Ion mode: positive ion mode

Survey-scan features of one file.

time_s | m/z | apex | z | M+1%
613 | 247.167 | 3.6e3 | - | -
614 | 806.565 | 3.4e3 | - | -
615 | 832.580 | 4.7e3 | - | -
617 | 218.151 | 2.7e3 | - | -
620 | 236.073 | 4.8e3 | - | -
625 | 229.139 | 8.0e3 | - | -
627 | 229.142 | 8.0e3 | - | -
627 | 236.073 | 5.4e3 | - | -
627 | 164.119 | 2.8e3 | - | -
628 | 235.043 | 2.7e3 | - | -
629 | 312.153 | 2.9e3 | - | -
629 | 132.102 | 2.6e3 | - | -
630 | 312.329 | 1.1e4 | - | -
630 | 310.309 | 7.4e3 | - | -
630 | 280.098 | 6.5e3 | - | -
630 | 167.994 | 4.7e3 | - | -
630 | 382.316 | 2.7e3 | - | -
631 | 150.102 | 5.1e3 | - | -
631 | 274.276 | 2.8e3 | - | -
631 | 724.567 | 1.1e4 | - | -
632 | 97.076 | 5.1e3 | - | -
633 | 437.194 | 5.6e3 | 1 | 29
634 | 534.485 | 6.3e3 | 1 | 35
635 | 185.115 | 6.7e3 | - | -
635 | 561.415 | 2.9e3 | - | -
635 | 337.104 | 2.8e3 | - | -
635 | 421.206 | 2.8e3 | - | -
635 | 361.233 | 1.6e4 | - | -
635 | 359.239 | 1.3e4 | - | -
635 | 236.073 | 1.2e4 | - | -
635 | 121.966 | 1.2e4 | - | -
635 | 713.446 | 1.1e4 | 1 | 34
635 | 166.107 | 1.1e4 | - | -
635 | 149.931 | 9.9e3 | - | -
635 | 229.139 | 9.4e3 | - | -
635 | 301.076 | 6.0e3 | 1 | 21
635 | 326.875 | 5.9e3 | 1 | 16
635 | 100.112 | 4.6e3 | - | -
635 | 191.128 | 3.8e3 | - | -
635 | 425.214 | 3.3e3 | - | -
635 | 62.931 | 3.3e3 | - | -
635 | 447.900 | 3.0e3 | - | -
635 | 316.930 | 2.9e3 | - | -
635 | 175.097 | 2.8e3 | - | -
635 | 512.501 | 2.5e3 | 1 | 34
635 | 158.963 | 2.1e4 | - | -
635 | 727.507 | 1.3e4 | - | -
635 | 148.087 | 9.2e3 | - | -
635 | 532.385 | 8.4e3 | - | -
635 | 189.113 | 5.4e3 | - | -
635 | 204.122 | 4.4e3 | - | -
635 | 207.124 | 4.0e3 | - | -
635 | 177.113 | 3.7e3 | - | -
635 | 190.107 | 3.0e3 | - | -
636 | 666.481 | 1.5e4 | - | -
636 | 524.271 | 1.4e4 | - | -
636 | 898.544 | 1.0e4 | - | -
636 | 745.481 | 8.6e3 | - | -
636 | 719.460 | 6.1e3 | - | -
636 | 327.200 | 5.3e3 | - | -
636 | 858.594 | 2.0e4 | - | -
636 | 818.598 | 1.6e4 | - | -
636 | 912.518 | 1.3e4 | - | -
636 | 721.473 | 1.3e4 | - | -
636 | 309.088 | 8.4e3 | - | -
636 | 814.527 | 6.9e3 | - | -
636 | 773.501 | 6.8e3 | - | -
636 | 866.510 | 6.0e3 | - | -
636 | 306.892 | 4.6e3 | - | -
636 | 198.940 | 2.1e4 | - | -
636 | 722.507 | 1.7e4 | - | -
636 | 842.521 | 1.6e4 | - | -
636 | 362.236 | 1.5e4 | - | -
636 | 257.939 | 1.3e4 | - | -
636 | 749.527 | 1.0e4 | - | -
636 | 860.611 | 9.3e3 | 1 | 47
636 | 750.046 | 9.3e3 | - | -
636 | 678.509 | 8.4e3 | - | -
636 | 216.950 | 8.4e3 | - | -
636 | 894.539 | 8.4e3 | - | -
636 | 868.533 | 7.7e3 | - | -
636 | 800.518 | 7.5e3 | 1 | 66
636 | 784.068 | 6.2e3 | - | -
636 | 623.505 | 4.9e3 | - | -
636 | 404.783 | 2.0e4 | - | -
636 | 797.623 | 1.9e4 | - | -
636 | 577.520 | 1.9e4 | 1 | 44
636 | 386.760 | 1.8e4 | - | -
636 | 717.585 | 1.8e4 | - | -
636 | 385.756 | 1.7e4 | 2 | 56
636 | 751.048 | 1.7e4 | - | -
636 | 422.762 | 1.7e4 | 2 | 49
636 | 838.624 | 1.6e4 | - | -
636 | 463.739 | 1.6e4 | 2 | 49
636 | 381.741 | 1.5e4 | 2 | 46
636 | 689.558 | 1.5e4 | - | -
636 | 773.615 | 1.5e4 | - | -
636 | 764.056 | 1.5e4 | 1 | 75
636 | 700.522 | 1.4e4 | - | -
636 | 477.757 | 1.4e4 | - | -
